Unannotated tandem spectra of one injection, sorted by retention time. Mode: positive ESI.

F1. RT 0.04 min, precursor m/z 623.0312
206.9684  25%; 245.9270  18%; 250.9053  18%; 269.9366  14%; 289.9408  17%; 290.9253  17%; 293.1776  18%; 332.9355  12%; 350.9497  13%; 351.9709  24%; 353.9533  12%; 354.9360  15%; 371.9695  14%; 393.9688  16%; 413.9697  16%; 415.9643  24%; 455.9883  40%; 457.9878  23%; 475.9997  20%; 477.9843  72%; 540.0100  100%; 541.0031  28%; 558.0200  16%; 559.0223  19%; 602.0217  14%; 623.0319  99%

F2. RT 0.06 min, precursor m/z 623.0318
145.0652  10%; 167.9444  11%; 184.1718  10%; 267.9359  12%; 272.9406  10%; 287.9391  11%; 289.9420  9%; 331.9570  21%; 333.9489  12%; 336.9525  10%; 351.9561  10%; 353.9464  10%; 354.9354  13%; 393.9674  23%; 411.9750  11%; 415.9812  20%; 416.9483  7%; 455.9861  8%; 457.9926  8%; 475.9930  21%; 477.9878  34%; 478.9746  11%; 540.0024  67%; 558.0129  27%; 623.0293  100%

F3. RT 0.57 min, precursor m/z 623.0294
168.0088  21%; 170.9641  21%; 263.9389  22%; 289.9381  22%; 295.9511  23%; 329.9589  17%; 331.9510  13%; 351.9546  20%; 354.9438  18%; 395.9579  17%; 413.9749  21%; 415.9771  29%; 416.9598  13%; 434.8005  13%; 447.7445  24%; 455.9904  44%; 457.9776  16%; 475.9944  39%; 477.9919  44%; 497.0899  21%; 540.0056  74%; 541.0095  56%; 558.0045  39%; 602.0239  20%; 623.0258  100%

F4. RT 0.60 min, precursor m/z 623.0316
188.9775  19%; 212.9216  19%; 237.9498  21%; 245.9399  14%; 269.9423  16%; 289.9512  14%; 290.9421  32%; 312.9482  19%; 313.9477  21%; 331.0019  18%; 331.9555  25%; 332.9362  13%; 354.0023  19%; 373.9690  13%; 393.9925  16%; 395.9679  17%; 413.9802  29%; 415.9677  12%; 416.8450  13%; 455.9942  34%; 475.9956  46%; 477.9856  47%; 540.0065  82%; 541.0151  13%; 558.0209  44%; 615.0919  23%; 623.0281  100%

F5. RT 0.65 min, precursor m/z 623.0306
125.9897  15%; 331.9445  13%; 333.9471  12%; 336.9887  17%; 351.9537  18%; 391.9380  17%; 411.9734  14%; 413.9775  20%; 415.9728  35%; 416.9623  18%; 455.9699  20%; 457.9810  23%; 475.9855  15%; 477.9886  67%; 478.9977  16%; 495.9989  12%; 540.0064  88%; 541.0064  30%; 558.0186  43%; 623.0289  100%

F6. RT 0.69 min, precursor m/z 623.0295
122.0020  21%; 247.9376  12%; 248.9769  11%; 265.2936  16%; 269.9318  22%; 288.9315  16%; 289.9548  14%; 329.9612  11%; 331.0018  19%; 331.9625  16%; 369.9688  15%; 371.9698  13%; 374.0258  15%; 393.9795  15%; 455.9806  48%; 475.9916  27%; 477.9906  29%; 494.0106  14%; 540.0060  94%; 541.0076  23%; 558.0135  47%; 623.0351  100%

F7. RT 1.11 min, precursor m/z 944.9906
515.7791  25%; 588.7005  30%; 614.9887  23%; 647.0538  28%; 707.6776  20%; 739.9830  37%; 748.7961  29%; 752.7776  42%; 754.7369  31%; 770.6624  28%; 775.5594  21%; 775.9691  31%; 800.8788  29%; 821.9366  44%; 842.9098  20%; 842.9502  19%; 860.0150  33%; 902.0096  20%; 943.2095  39%; 944.9866  100%

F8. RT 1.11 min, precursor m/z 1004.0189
77.8795  13%; 293.9302  15%; 325.2194  9%; 429.2350  10%; 476.6951  7%; 478.8502  6%; 487.7475  9%; 510.7262  6%; 540.7272  8%; 656.1161  6%; 666.1647  8%; 726.8425  9%; 751.7254  9%; 755.1520  8%; 763.7580  6%; 802.5562  12%; 833.1158  8%; 855.7473  7%; 904.1661  11%; 922.1927  13%; 943.9873  100%; 944.1072  8%; 944.9922  23%; 945.0640  12%; 945.4880  8%; 946.0027  20%; 949.4529  6%; 952.5793  8%

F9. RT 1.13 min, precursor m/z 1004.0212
157.0823  14%; 415.7438  9%; 643.9931  8%; 658.6185  9%; 664.2778  6%; 672.8046  7%; 741.7630  7%; 760.6078  13%; 778.7512  9%; 794.2040  9%; 800.8787  7%; 831.6819  9%; 838.0975  6%; 839.6750  10%; 934.4509  12%; 939.7023  6%; 940.5739  8%; 942.3854  8%; 942.5684  8%; 942.7210  6%; 943.9902  100%; 944.4246  7%; 944.9909  31%; 945.5612  9%; 947.1389  5%; 948.2648  7%

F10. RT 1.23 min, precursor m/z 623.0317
74.0868  10%; 182.9652  11%; 196.0908  15%; 206.9369  12%; 232.9720  12%; 247.9354  15%; 248.9286  13%; 292.9325  12%; 329.9613  11%; 352.9448  16%; 392.0484  18%; 393.9084  13%; 393.9722  29%; 402.9908  11%; 411.9790  13%; 415.9703  26%; 416.9672  11%; 455.9875  19%; 457.9847  11%; 475.9882  18%; 477.9960  24%; 478.9894  13%; 494.0146  11%; 540.0047  62%; 558.0153  23%; 605.4478  12%; 619.1365  13%; 623.0316  100%

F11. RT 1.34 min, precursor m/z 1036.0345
113.1068  21%; 115.0318  22%; 378.8922  8%; 413.2672  12%; 526.5294  19%; 644.0005  10%; 683.8893  10%; 737.7139  11%; 740.6809  8%; 762.5939  8%; 779.5061  11%; 780.5943  8%; 804.9345  10%; 846.7464  12%; 854.6546  6%; 870.4053  13%; 872.7645  8%; 889.7533  6%; 893.4808  15%; 902.5710  7%; 921.9886  12%; 922.0420  12%; 923.0080  8%; 943.9949  100%; 944.1105  7%; 944.9749  8%; 945.0653  9%; 946.0018  7%

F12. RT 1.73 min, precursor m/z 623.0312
93.9857  20%; 185.9484  20%; 254.9200  19%; 259.7605  22%; 289.9483  25%; 290.9308  16%; 291.9398  17%; 309.1865  21%; 337.1969  16%; 351.9541  31%; 393.9670  20%; 415.9699  25%; 416.9680  20%; 437.0788  14%; 464.9460  14%; 465.0660  14%; 475.9922  34%; 477.9938  61%; 478.9719  16%; 485.8790  14%; 506.9323  16%; 540.0056  81%; 540.0558  16%; 541.0060  33%; 541.0646  16%; 558.0221  59%; 618.2761  18%; 623.0327  100%

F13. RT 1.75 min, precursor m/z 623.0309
186.9636  22%; 226.8924  16%; 227.9326  18%; 243.9513  19%; 273.1081  20%; 290.9218  29%; 321.2026  19%; 326.9532  16%; 331.9514  24%; 343.9763  18%; 351.9613  16%; 393.9636  19%; 395.9665  17%; 421.6865  15%; 424.9092  15%; 432.0069  16%; 434.9619  15%; 474.0773  18%; 475.9891  15%; 476.9964  19%; 477.9897  37%; 516.8133  16%; 540.0059  71%; 541.0109  34%; 542.0314  16%; 558.0056  36%; 602.0157  23%; 623.0294  100%

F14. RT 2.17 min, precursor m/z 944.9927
222.1210  16%; 283.9324  37%; 376.7483  16%; 455.3690  16%; 468.7858  21%; 604.7095  33%; 604.8121  16%; 679.4517  36%; 745.7096  25%; 758.6520  21%; 762.7365  21%; 858.0107  19%; 944.9952  100%

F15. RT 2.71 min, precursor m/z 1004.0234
168.0475  9%; 356.9182  9%; 448.9189  13%; 455.3181  6%; 469.3585  9%; 542.7861  10%; 560.8143  9%; 589.7621  14%; 611.9018  11%; 621.1562  10%; 627.0259  11%; 631.8735  9%; 653.0749  6%; 674.6932  9%; 680.7530  8%; 724.1013  9%; 765.5389  6%; 789.9915  11%; 796.7383  7%; 873.6748  11%; 928.8691  7%; 939.6294  13%; 943.9882  100%; 944.5635  9%; 944.9866  14%; 945.1091  6%; 973.0012  6%; 979.2054  6%

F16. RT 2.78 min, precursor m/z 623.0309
123.9995  19%; 168.0037  17%; 216.9112  17%; 224.9832  20%; 236.8841  17%; 280.7494  17%; 285.9458  17%; 287.9561  18%; 290.7762  16%; 332.9579  20%; 333.9408  20%; 335.9352  17%; 343.8141  16%; 351.0019  22%; 351.9613  21%; 370.9601  17%; 393.9719  36%; 413.9781  20%; 415.9729  26%; 423.0266  19%; 434.9579  22%; 455.9839  24%; 472.8749  16%; 476.0060  30%; 477.9886  74%; 540.0075  69%; 558.0208  33%; 623.0320  100%

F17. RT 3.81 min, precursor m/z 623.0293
84.0238  26%; 212.9739  18%; 266.9736  20%; 285.9491  17%; 291.9501  19%; 293.1435  20%; 296.0093  18%; 310.9997  26%; 315.0971  16%; 322.9506  16%; 334.9616  16%; 373.0150  18%; 393.9691  32%; 395.9705  16%; 415.9792  17%; 416.8389  18%; 420.8297  18%; 455.9870  32%; 465.9281  17%; 477.9823  27%; 497.4800  24%; 498.4741  18%; 540.0087  100%; 540.0735  21%; 541.0133  39%; 602.0288  23%; 620.8688  22%; 623.0280  85%

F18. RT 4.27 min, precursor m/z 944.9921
134.9999  31%; 161.0206  19%; 177.0421  35%; 222.1121  22%; 230.0714  33%; 291.1966  19%; 370.0608  29%; 494.8588  27%; 511.7644  25%; 516.9760  23%; 540.9120  36%; 542.9528  25%; 585.6370  31%; 608.8863  28%; 630.8545  33%; 635.7919  22%; 639.6824  20%; 640.4015  21%; 644.0084  17%; 716.6638  19%; 740.7943  21%; 766.4521  28%; 766.5512  32%; 819.7610  27%; 846.6825  19%; 854.9100  24%; 886.1220  18%; 945.0056  100%

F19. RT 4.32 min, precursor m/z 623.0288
82.9413  13%; 100.0050  14%; 115.0345  17%; 187.9760  19%; 208.9635  16%; 227.9386  14%; 229.9568  17%; 233.1568  15%; 244.8401  14%; 299.9210  16%; 329.9577  14%; 335.7420  15%; 351.9504  17%; 369.1016  16%; 395.9704  14%; 416.9829  16%; 422.1601  14%; 438.3139  16%; 447.9338  14%; 457.9842  21%; 476.1960  15%; 477.9848  31%; 479.0006  19%; 540.0100  69%; 540.0663  15%; 542.0360  19%; 558.0135  29%; 623.0298  100%

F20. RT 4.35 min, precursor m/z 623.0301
167.9314  19%; 185.0413  19%; 194.0224  20%; 223.0224  22%; 270.0124  20%; 283.9557  18%; 289.9416  35%; 291.9431  18%; 311.9783  19%; 331.9486  31%; 351.9527  21%; 353.9570  18%; 393.9639  20%; 411.0593  24%; 418.0733  22%; 455.9902  28%; 475.9939  36%; 477.9895  55%; 478.0283  29%; 478.9563  22%; 500.3969  26%; 531.2008  21%; 540.0026  84%; 541.0043  54%; 555.8210  19%; 558.0145  70%; 560.0284  19%; 623.0342  100%

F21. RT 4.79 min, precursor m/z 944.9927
158.0855  58%; 158.9088  31%; 159.0918  45%; 187.0697  58%; 258.9347  34%; 263.1452  38%; 297.1528  38%; 360.8459  40%; 556.9609  31%; 600.8152  37%; 633.8989  50%; 636.9154  43%; 660.0173  35%; 679.6696  31%; 690.8990  33%; 708.7781  43%; 709.9482  39%; 720.7515  34%; 761.1948  40%; 764.0768  38%; 766.9147  31%; 768.8372  49%; 780.9387  33%; 798.8159  40%; 817.8956  53%; 837.0279  41%; 911.1132  36%; 944.9882  100%

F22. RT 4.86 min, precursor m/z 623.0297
119.9078  27%; 132.9843  27%; 167.0158  30%; 191.9570  30%; 267.9490  24%; 270.9706  22%; 272.9308  21%; 288.9284  26%; 310.7650  26%; 329.9559  30%; 331.9525  22%; 393.9648  32%; 394.0782  21%; 408.8702  21%; 413.9644  24%; 436.9875  26%; 442.3101  30%; 455.9836  57%; 457.9728  26%; 458.0497  22%; 458.9222  23%; 475.9857  27%; 478.0019  39%; 478.9948  22%; 540.0051  100%; 556.8062  24%; 558.0149  44%; 623.0300  52%

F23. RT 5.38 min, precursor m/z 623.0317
167.9394  24%; 194.9790  22%; 208.9694  27%; 250.1691  23%; 287.9483  28%; 289.9464  21%; 306.1393  21%; 315.3867  22%; 331.9468  23%; 351.9531  21%; 354.9495  23%; 370.0840  21%; 373.9641  20%; 376.8874  24%; 393.9763  38%; 413.9726  29%; 416.9521  21%; 425.8033  20%; 430.9955  25%; 453.7418  29%; 455.9857  35%; 457.9775  38%; 468.6699  21%; 477.9875  31%; 495.9962  22%; 540.0073  100%; 603.0246  20%; 623.0330  98%

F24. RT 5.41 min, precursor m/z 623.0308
155.1203  12%; 168.0346  11%; 169.0152  14%; 289.9496  14%; 291.9569  14%; 311.9527  14%; 332.9362  25%; 336.8795  11%; 352.9374  12%; 372.8884  13%; 391.9776  13%; 393.9766  12%; 413.9827  13%; 414.9580  12%; 415.9677  15%; 419.4038  12%; 419.7906  13%; 433.3053  15%; 436.9584  11%; 455.9872  12%; 458.0064  12%; 475.9874  13%; 477.9941  22%; 540.0047  65%; 541.0115  15%; 558.0240  21%; 595.3558  13%; 623.0319  100%

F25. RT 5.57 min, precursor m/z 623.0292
117.9978  15%; 165.0870  16%; 226.0699  20%; 227.1172  14%; 242.8567  15%; 307.9505  16%; 311.1824  21%; 316.9418  16%; 316.9666  13%; 333.9477  16%; 351.9672  17%; 352.9412  15%; 365.6993  15%; 413.2592  14%; 413.9773  26%; 415.9670  30%; 440.2556  20%; 455.9831  32%; 457.9902  14%; 475.9977  28%; 477.9835  25%; 478.9852  18%; 539.2031  14%; 540.0037  86%; 547.0739  18%; 558.0096  19%; 621.4139  100%; 623.0327  59%

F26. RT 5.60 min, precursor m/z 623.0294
80.9512  24%; 88.0263  24%; 157.0226  26%; 184.0694  17%; 199.1788  15%; 204.9885  20%; 217.8666  17%; 291.9808  26%; 308.9245  25%; 311.9506  15%; 333.0233  17%; 353.1541  19%; 393.9723  38%; 401.0021  16%; 413.9787  15%; 441.1612  19%; 455.9914  15%; 458.5604  22%; 477.0094  20%; 477.9887  47%; 479.0017  23%; 540.0065  38%; 541.0017  17%; 559.0129  18%; 560.0427  19%; 602.0193  24%; 621.4177  100%; 623.0299  88%

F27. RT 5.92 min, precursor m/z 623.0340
108.0506  30%; 115.9531  26%; 149.0144  31%; 229.9176  29%; 232.9902  29%; 248.9129  46%; 267.9456  35%; 270.0387  27%; 272.9176  25%; 291.9365  43%; 295.1925  28%; 299.1400  26%; 309.9454  28%; 310.9962  26%; 331.9520  36%; 332.7838  27%; 393.9662  34%; 395.9623  30%; 413.9695  24%; 414.0068  24%; 455.9826  42%; 475.9891  46%; 477.9929  32%; 540.0074  100%; 558.0173  35%; 566.1273  26%; 568.3003  27%; 621.4204  24%

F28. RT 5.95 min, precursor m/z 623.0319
80.9476  16%; 99.9931  15%; 200.1085  21%; 244.9180  16%; 247.9391  22%; 274.9344  21%; 291.9400  15%; 333.9562  15%; 359.2354  14%; 370.8759  15%; 373.1034  18%; 373.9601  16%; 393.9607  33%; 413.9661  15%; 414.9742  19%; 455.9871  14%; 475.9840  39%; 477.9904  28%; 478.9720  15%; 490.8167  19%; 495.9872  19%; 540.0089  100%; 541.0074  16%; 558.0168  58%; 602.4437  29%; 620.1065  19%; 621.4116  15%; 623.0314  38%

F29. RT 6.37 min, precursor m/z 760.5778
100.9475  7%; 119.9708  6%; 140.0654  9%; 147.9945  10%; 149.0168  10%; 184.0731  100%; 185.0730  13%; 245.0796  8%; 252.8074  7%; 282.9284  7%; 327.2191  7%; 382.8535  5%; 412.9760  6%; 493.0605  6%; 497.8480  5%; 505.1440  5%; 539.2950  6%; 549.0234  6%; 566.2170  8%; 577.5306  13%; 617.5595  5%; 643.0299  5%; 644.3815  7%; 645.0294  10%; 683.9670  5%; 686.3708  7%; 704.9039  9%; 728.2739  6%

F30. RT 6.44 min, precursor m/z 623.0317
113.0011  28%; 116.0387  24%; 184.9441  25%; 244.9240  31%; 269.9929  22%; 290.9184  25%; 309.9523  23%; 310.9505  26%; 329.9567  20%; 375.9499  23%; 381.9399  28%; 413.9756  21%; 415.9689  49%; 415.9928  23%; 435.9822  23%; 469.4229  28%; 469.9183  22%; 475.9864  37%; 477.9952  39%; 490.1560  29%; 540.0054  76%; 540.0615  34%; 541.0195  31%; 545.3081  27%; 577.3490  23%; 580.0508  23%; 621.4123  25%; 623.0348  100%

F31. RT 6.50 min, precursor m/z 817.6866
177.1134  8%; 184.0736  100%; 198.9683  9%; 260.8187  8%; 264.2674  12%; 302.8541  17%; 337.2040  14%; 352.2839  10%; 363.1830  9%; 437.1949  10%; 444.3228  10%; 486.0190  8%; 516.0134  8%; 522.1274  8%; 533.6961  8%; 565.8858  10%; 594.9480  8%; 620.5961  10%; 635.1702  10%; 695.7452  9%; 706.0018  10%; 721.0283  9%; 741.8439  8%; 766.5617  11%; 776.9656  14%; 783.1393  8%; 784.5696  9%; 799.6974  9%

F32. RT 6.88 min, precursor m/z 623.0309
54.0553  24%; 95.0854  19%; 105.0100  18%; 150.0644  23%; 158.9087  19%; 160.0333  26%; 264.2586  19%; 287.9457  24%; 290.0070  19%; 292.0519  19%; 309.9488  18%; 317.8588  19%; 349.9708  22%; 351.9577  24%; 353.9595  19%; 368.7350  19%; 393.9774  18%; 405.3884  25%; 413.9662  23%; 415.9666  21%; 419.1146  18%; 476.0658  20%; 521.2875  20%; 540.0098  58%; 558.0237  25%; 566.0751  19%; 585.0885  22%; 623.0352  100%

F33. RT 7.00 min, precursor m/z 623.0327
105.9840  27%; 141.1356  21%; 248.0012  25%; 248.9851  25%; 265.2680  24%; 290.9186  24%; 309.9385  21%; 327.9604  25%; 330.9009  26%; 331.9540  20%; 336.9562  30%; 351.9828  23%; 355.9463  28%; 385.7686  22%; 391.9738  25%; 393.9635  25%; 405.1806  22%; 414.9742  21%; 433.9823  38%; 455.9836  60%; 475.9920  46%; 478.9707  43%; 540.0021  92%; 541.0001  45%; 553.5837  27%; 559.0082  25%; 604.5483  26%; 623.0288  100%

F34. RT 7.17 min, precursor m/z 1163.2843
242.2838  100%; 243.2863  21%; 399.1772  13%; 413.2753  6%; 477.1728  10%; 573.4776  9%; 589.5403  6%; 651.0650  8%; 657.0078  8%; 834.4363  9%; 852.6627  7%; 855.5673  6%; 922.0004  20%; 922.0710  8%; 922.9802  11%; 923.9022  9%; 924.0440  9%; 954.9002  7%; 1001.0035  8%; 1034.0895  8%; 1034.4858  9%; 1070.0204  7%; 1073.8536  7%; 1111.0129  8%; 1121.0936  7%; 1122.9580  8%; 1145.1285  9%; 1159.6705  6%

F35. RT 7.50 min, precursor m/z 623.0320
123.1200  23%; 165.9641  19%; 167.0157  21%; 167.9959  22%; 191.0271  19%; 205.9572  24%; 248.9818  32%; 250.0871  20%; 264.2715  20%; 265.2679  25%; 287.9458  34%; 310.9926  19%; 312.7584  19%; 327.9711  21%; 331.9611  45%; 333.7889  20%; 333.9560  30%; 336.7955  23%; 354.9482  21%; 358.1096  19%; 384.9567  24%; 456.3620  23%; 477.9935  71%; 498.7310  20%; 540.0054  100%; 541.0111  39%; 558.0226  46%; 623.0355  87%

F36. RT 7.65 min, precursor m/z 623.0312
80.9494  26%; 146.0231  22%; 229.9299  26%; 264.2723  19%; 265.2746  20%; 266.3019  24%; 277.7202  26%; 282.2760  49%; 289.9451  20%; 290.9357  22%; 292.9192  23%; 309.9492  25%; 369.2509  20%; 393.9687  30%; 395.9748  23%; 415.9782  40%; 437.3286  28%; 455.9957  44%; 475.9918  21%; 477.9882  49%; 478.3418  22%; 478.9767  29%; 540.0031  100%; 544.9514  21%; 558.0149  62%; 604.4070  20%; 620.3663  22%; 623.0352  81%

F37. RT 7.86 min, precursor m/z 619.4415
68.0240  33%; 135.0046  30%; 204.9828  31%; 252.2768  35%; 256.9776  34%; 282.2803  43%; 289.9412  33%; 304.2293  30%; 331.9576  39%; 343.2689  29%; 355.3690  39%; 389.0159  34%; 394.9310  38%; 428.0251  30%; 432.2302  31%; 435.9784  38%; 437.2868  41%; 475.9942  43%; 476.9991  31%; 477.9764  57%; 510.0168  34%; 519.9907  33%; 540.0051  100%; 550.9397  30%; 558.0179  51%; 565.1914  39%; 573.8441  29%; 619.4369  81%

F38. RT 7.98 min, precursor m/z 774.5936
71.9736  11%; 95.0893  11%; 121.1009  11%; 138.0495  10%; 182.9894  10%; 184.0715  100%; 184.1125  12%; 185.0830  14%; 418.8829  7%; 430.7065  8%; 444.0006  11%; 470.9706  11%; 472.2440  12%; 506.9597  8%; 630.5750  13%; 632.5483  8%; 635.5715  12%; 636.2382  9%; 637.9492  9%; 644.0085  7%; 663.6327  8%; 676.6257  9%; 681.5831  13%; 710.5679  9%; 734.2894  11%; 739.4155  10%; 772.5948  8%; 774.5944  11%

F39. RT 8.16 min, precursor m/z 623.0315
112.0733  23%; 225.0042  22%; 264.2684  57%; 267.9393  22%; 290.9865  21%; 310.9964  25%; 331.9462  27%; 340.3583  25%; 374.0179  22%; 393.9599  37%; 415.9696  29%; 434.9664  27%; 455.9735  21%; 457.9733  24%; 475.9893  31%; 477.0048  45%; 477.9864  26%; 484.0102  23%; 484.8415  22%; 538.9863  29%; 540.0157  54%; 541.0789  24%; 558.0251  38%; 578.9030  27%; 586.5807  31%; 590.8781  21%; 591.4629  27%; 623.0361  100%

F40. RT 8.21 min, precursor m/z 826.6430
104.1090  16%; 146.9807  14%; 161.1166  16%; 179.0341  14%; 184.0751  100%; 184.1045  14%; 186.0758  14%; 204.0858  11%; 206.0943  16%; 244.9958  16%; 252.2675  15%; 253.1428  14%; 264.2658  39%; 265.2519  16%; 409.2885  14%; 438.4974  15%; 478.3113  12%; 565.5178  13%; 589.1881  12%; 592.5898  13%; 618.6147  20%; 631.6116  20%; 635.6169  11%; 640.5981  12%; 643.6104  11%; 683.4894  11%; 684.4980  14%; 725.5520  13%

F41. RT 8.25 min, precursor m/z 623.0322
77.9867  26%; 89.0514  17%; 126.0243  25%; 135.0070  21%; 135.1201  23%; 232.9844  21%; 236.2331  18%; 247.9982  17%; 249.0166  27%; 252.2675  19%; 254.9297  28%; 264.2697  57%; 282.2886  30%; 291.9470  18%; 312.9451  22%; 334.9379  20%; 356.3892  25%; 372.9539  18%; 373.9565  27%; 395.9669  40%; 413.9709  32%; 455.9950  30%; 478.9910  18%; 523.1279  19%; 540.0088  100%; 558.0254  30%; 587.5874  23%; 620.3891  18%

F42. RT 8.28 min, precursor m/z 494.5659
140.0679  7%; 186.1086  10%; 226.2164  6%; 239.1353  9%; 242.2849  10%; 307.1175  8%; 337.1863  4%; 363.1798  6%; 364.9700  11%; 447.2151  6%; 490.8258  4%; 491.9578  7%; 492.7919  4%; 494.5605  100%

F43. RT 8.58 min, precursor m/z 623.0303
104.1076  47%; 123.0385  53%; 123.9951  75%; 128.1059  50%; 189.9654  45%; 208.9722  55%; 252.2732  48%; 253.2660  50%; 264.2715  82%; 282.2748  56%; 283.2831  76%; 302.3011  55%; 324.3275  60%; 332.9543  46%; 388.9845  50%; 393.9809  68%; 413.9820  67%; 435.9784  50%; 449.9979  51%; 461.2929  44%; 478.9721  50%; 540.0076  74%; 558.0215  49%; 608.2637  56%; 620.4828  53%; 621.2802  45%; 621.4269  92%; 623.0323  100%

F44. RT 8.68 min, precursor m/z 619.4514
87.0480  61%; 107.9639  61%; 175.1355  73%; 186.0919  45%; 264.2671  100%; 268.3037  50%; 277.1373  56%; 291.9807  62%; 340.2849  41%; 341.1581  63%; 341.8047  47%; 375.8229  40%; 383.8500  56%; 503.3141  50%; 515.3233  47%; 534.9924  54%; 538.5201  69%; 541.0787  44%; 555.5872  42%; 576.4422  58%; 586.5948  45%; 587.6015  46%; 604.5867  74%; 605.5605  49%; 605.6388  44%; 614.7325  49%; 616.1676  70%; 616.5574  55%

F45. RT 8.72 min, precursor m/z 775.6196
84.0257  8%; 86.0955  7%; 109.1007  10%; 125.0042  9%; 133.0851  7%; 159.1193  8%; 168.0681  16%; 177.1056  7%; 184.0726  100%; 185.0820  6%; 265.2453  7%; 387.2769  6%; 388.2947  7%; 418.3704  7%; 501.3270  6%; 502.3245  8%; 537.5839  7%; 551.5182  6%; 631.3889  7%; 633.5657  10%; 634.5787  8%; 637.5457  13%; 661.6932  10%; 679.4880  6%; 721.4559  7%; 723.4915  8%; 725.5408  7%; 772.5784  7%

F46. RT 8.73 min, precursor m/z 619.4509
117.0925  36%; 173.1414  26%; 184.0709  22%; 186.0786  33%; 198.9151  20%; 256.1434  25%; 264.2038  29%; 264.2722  100%; 283.2842  28%; 339.2003  29%; 353.2623  22%; 370.3668  27%; 372.1823  33%; 415.2738  25%; 420.7075  21%; 451.9142  21%; 459.2884  20%; 508.5453  22%; 542.3693  24%; 545.7494  25%; 586.5803  31%; 602.3362  22%; 605.6191  29%; 617.3671  32%; 617.4272  19%; 617.4955  28%; 617.5276  24%; 619.4482  20%

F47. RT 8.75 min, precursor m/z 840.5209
58.0659  12%; 111.1136  13%; 184.0733  100%; 184.1017  13%; 186.0688  13%; 204.0832  10%; 231.0947  13%; 282.2736  14%; 350.1570  11%; 441.3115  12%; 577.5261  12%; 578.5221  18%; 579.5358  15%; 580.5421  18%; 597.4899  20%; 598.4932  11%; 644.6231  10%; 648.6174  10%; 655.6293  11%; 668.5013  18%; 721.4827  13%; 724.4872  14%; 725.5341  11%; 781.4331  13%; 782.5670  11%; 783.5690  25%; 837.5916  11%; 838.5295  13%

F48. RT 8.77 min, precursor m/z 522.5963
127.9755  4%; 136.0042  4%; 184.0706  11%; 213.1046  4%; 342.3084  3%; 366.1861  4%; 425.4095  3%; 432.1931  7%; 457.3268  3%; 458.9990  4%; 467.1993  4%; 488.2966  3%; 490.5526  2%; 495.1775  2%; 519.2613  2%; 520.6891  5%; 522.5965  100%

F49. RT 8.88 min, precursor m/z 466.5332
98.9187  9%; 117.9589  10%; 149.0266  9%; 184.0699  8%; 188.0334  11%; 191.1756  13%; 225.0280  10%; 239.9720  9%; 256.0035  9%; 265.2745  17%; 298.1440  9%; 331.2192  9%; 341.8010  6%; 435.6880  10%; 464.1537  11%; 464.1965  11%; 464.3978  10%; 464.6805  5%; 466.5319  100%

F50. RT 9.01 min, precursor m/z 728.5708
85.1024  6%; 98.9899  6%; 107.0837  4%; 109.0178  6%; 125.0004  7%; 141.1663  4%; 184.0742  100%; 185.0776  11%; 186.0745  5%; 199.1480  5%; 207.0114  4%; 265.2617  5%; 458.3307  4%; 483.3763  6%; 489.0086  5%; 542.4777  6%; 543.5138  6%; 544.4735  4%; 586.5952  4%; 589.5517  6%; 590.5356  6%; 591.5303  6%; 591.5716  6%; 605.5804  7%; 627.5349  6%; 668.4877  6%; 669.5093  4%; 685.4310  7%

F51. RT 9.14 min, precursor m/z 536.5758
103.0777  14%; 143.0121  11%; 157.9830  7%; 184.8874  10%; 214.9773  10%; 227.1290  8%; 251.0438  8%; 255.2597  14%; 281.2965  10%; 282.2738  7%; 282.3006  11%; 283.2629  12%; 284.2982  26%; 299.2982  8%; 311.8767  10%; 346.7913  7%; 357.3088  12%; 360.1288  10%; 371.1170  8%; 377.0300  11%; 387.2065  9%; 397.1422  9%; 419.1147  7%; 461.9552  11%; 473.1169  10%; 494.5139  8%; 534.5555  8%; 536.5741  100%

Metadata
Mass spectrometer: maXis
Study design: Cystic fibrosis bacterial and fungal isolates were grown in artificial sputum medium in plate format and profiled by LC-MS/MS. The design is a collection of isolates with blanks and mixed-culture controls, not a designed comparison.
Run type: blank
Data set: CF Strains ASM Media
Accession: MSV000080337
